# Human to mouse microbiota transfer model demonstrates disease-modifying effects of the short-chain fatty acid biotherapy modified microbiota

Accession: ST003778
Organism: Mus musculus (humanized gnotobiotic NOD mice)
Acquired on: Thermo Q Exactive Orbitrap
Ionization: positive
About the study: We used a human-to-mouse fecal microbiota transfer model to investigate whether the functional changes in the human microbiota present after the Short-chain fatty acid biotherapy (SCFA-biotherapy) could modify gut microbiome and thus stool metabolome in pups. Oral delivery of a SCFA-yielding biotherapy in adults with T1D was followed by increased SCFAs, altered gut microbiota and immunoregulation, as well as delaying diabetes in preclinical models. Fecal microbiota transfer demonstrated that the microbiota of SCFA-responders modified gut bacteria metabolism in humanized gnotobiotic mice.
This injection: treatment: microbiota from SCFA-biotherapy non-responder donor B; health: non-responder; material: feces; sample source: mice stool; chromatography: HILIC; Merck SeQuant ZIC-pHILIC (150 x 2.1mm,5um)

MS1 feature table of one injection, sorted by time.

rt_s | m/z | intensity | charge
316 | 324.2902 | 1.1e6 | -
317 | 371.1937 | 1.2e6 | -
318 | 288.1803 | 1.2e6 | -
319 | 271.0511 | 9.8e5 | -
320 | 299.1724 | 1.3e6 | -
320 | 228.1962 | 1.3e6 | -
321 | 235.1698 | 1.3e6 | -
321 | 155.0706 | 1.2e6 | -
323 | 193.1229 | 3.6e6 | 1
323 | 458.3714 | 2.6e6 | -
323 | 443.3525 | 1.6e6 | -
324 | 246.1704 | 3.2e6 | -
324 | 471.3476 | 2.3e6 | -
324 | 423.3627 | 1.5e6 | -
325 | 327.1543 | 2.4e6 | -
325 | 253.1437 | 1.4e6 | -
325 | 437.3420 | 9.8e5 | -
325 | 253.1802 | 2.0e6 | -
325 | 312.1577 | 1.0e6 | -
325 | 347.1611 | 9.9e5 | -
326 | 506.3849 | 1.2e6 | -
326 | 234.1341 | 9.9e5 | -
326 | 488.3745 | 9.8e5 | -
327 | 271.1297 | 1.5e6 | -
328 | 442.3768 | 2.4e6 | -
328 | 489.3581 | 1.2e6 | -
329 | 490.3901 | 1.2e6 | -
337 | 455.3525 | 4.5e6 | -
338 | 459.3813 | 1.0e6 | -
339 | 305.1498 | 1.1e6 | -
340 | 456.3565 | 1.8e6 | -
340 | 378.1548 | 1.1e6 | -
341 | 138.0916 | 3.5e6 | -
342 | 259.0967 | 1.4e6 | -
342 | 340.1875 | 9.9e5 | -
343 | 473.3630 | 3.5e6 | -
343 | 491.3726 | 2.4e6 | -
343 | 405.2176 | 2.2e6 | -
343 | 171.0656 | 1.5e6 | -
343 | 250.1082 | 1.0e6 | -
344 | 406.1500 | 1.1e6 | -
345 | 362.1235 | 1.9e6 | -
347 | 401.2081 | 2.0e6 | -
347 | 394.1497 | 1.7e6 | -
347 | 384.1652 | 1.1e6 | -
348 | 508.4007 | 1.2e6 | -
349 | 381.1174 | 1.3e6 | -
349 | 474.3658 | 1.3e6 | -
349 | 315.1557 | 1.2e6 | -
349 | 232.1741 | 1.2e6 | -
349 | 333.1569 | 1.0e6 | -
349 | 488.2391 | 9.9e5 | -
350 | 240.1236 | 3.7e6 | -
350 | 267.1342 | 2.5e6 | -
350 | 274.1288 | 1.4e6 | -
351 | 195.1232 | 2.3e6 | -
352 | 334.1284 | 2.0e6 | -
352 | 542.2721 | 1.4e6 | -
352 | 251.1031 | 1.3e6 | -
352 | 302.2082 | 1.0e6 | -
353 | 306.1337 | 2.1e6 | -
353 | 224.0922 | 1.9e6 | -
353 | 425.2397 | 1.3e6 | -
353 | 376.1394 | 1.2e6 | -
353 | 271.1294 | 1.2e6 | -
353 | 346.1288 | 1.1e6 | -
354 | 351.1540 | 3.8e6 | -
354 | 309.0863 | 3.1e6 | -
354 | 292.1178 | 2.2e6 | -
354 | 264.1233 | 1.3e6 | -
354 | 327.1075 | 1.3e6 | -
354 | 208.0974 | 1.3e6 | -
354 | 258.0974 | 1.1e6 | -
355 | 338.1218 | 3.3e6 | 1
355 | 340.1385 | 2.5e6 | -
355 | 237.1238 | 1.8e6 | -
355 | 144.1022 | 1.5e6 | -
355 | 396.1293 | 1.4e6 | -
355 | 184.0610 | 1.3e6 | -
355 | 379.1510 | 1.3e6 | -
355 | 231.1344 | 1.3e6 | -
355 | 365.1444 | 1.2e6 | -
355 | 375.1765 | 1.2e6 | -
355 | 198.1131 | 1.1e6 | -
355 | 319.1274 | 1.1e6 | -
355 | 355.1516 | 1.1e6 | -
355 | 345.1452 | 1.0e6 | -
355 | 301.1193 | 1.0e6 | -
355 | 237.0761 | 9.8e5 | -
356 | 272.1127 | 5.2e6 | -
356 | 225.1236 | 4.0e6 | -
356 | 258.1340 | 3.3e6 | -
356 | 294.0971 | 3.2e6 | -
356 | 226.1078 | 2.8e6 | -
356 | 210.0766 | 2.7e6 | -
356 | 265.1186 | 2.3e6 | -
356 | 312.1437 | 1.9e6 | -
356 | 269.1133 | 1.8e6 | -
356 | 228.1234 | 1.7e6 | -
356 | 332.1823 | 1.7e6 | -
